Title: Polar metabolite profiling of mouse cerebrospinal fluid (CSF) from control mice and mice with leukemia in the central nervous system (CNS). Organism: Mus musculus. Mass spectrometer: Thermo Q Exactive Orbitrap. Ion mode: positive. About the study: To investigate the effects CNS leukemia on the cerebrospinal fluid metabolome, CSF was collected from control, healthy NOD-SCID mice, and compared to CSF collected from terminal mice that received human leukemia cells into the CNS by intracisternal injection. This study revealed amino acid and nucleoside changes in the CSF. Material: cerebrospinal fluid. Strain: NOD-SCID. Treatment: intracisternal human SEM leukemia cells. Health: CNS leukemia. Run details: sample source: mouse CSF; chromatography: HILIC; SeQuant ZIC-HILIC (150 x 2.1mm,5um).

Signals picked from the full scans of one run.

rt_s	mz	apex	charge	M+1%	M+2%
283	244.128	1.9e5	-	-	-
283	193.083	1.5e5	-	-	-
283	358.124	1.5e5	-	-	-
283	145.049	1.4e5	-	-	-
283	286.110	1.4e5	-	-	-
284	304.102	6.1e5	-	-	-
284	230.157	2.5e5	-	-	-
284	119.089	1.6e5	-	-	-
286	334.112	1.1e6	-	-	-
286	143.053	2.4e5	-	-	-
286	298.113	1.9e5	-	-	-
286	240.105	1.6e5	-	-	-
286	170.092	1.4e5	-	-	-
286	140.034	1.4e5	-	-	-
288	222.097	1.9e6	-	-	-
288	322.112	3.4e5	-	-	-
288	350.107	1.5e5	-	-	-
288	119.060	1.5e5	-	-	-
288	312.118	1.5e5	-	-	-
288	182.044	1.3e5	-	-	-
288	328.113	1.1e5	-	-	-
288	258.103	1.1e5	-	-	-
289	229.154	1.8e6	-	-	-
289	165.066	1.0e6	-	-	-
289	233.113	7.5e5	-	-	-
289	491.982	4.3e5	-	-	-
289	233.091	3.3e5	-	-	-
289	210.043	2.6e5	-	-	-
289	457.144	1.9e5	-	-	-
289	217.089	1.5e5	-	-	-
289	380.964	1.3e5	-	-	-
289	181.053	1.2e5	-	-	-
291	118.086	1.7e6	-	-	-
291	154.097	7.0e5	-	-	-
291	246.116	4.2e5	-	-	-
291	200.055	4.1e5	-	-	-
291	140.107	3.9e5	-	-	-
291	242.157	2.4e5	-	-	-
291	186.087	2.3e5	-	-	-
291	192.095	1.3e5	-	-	-
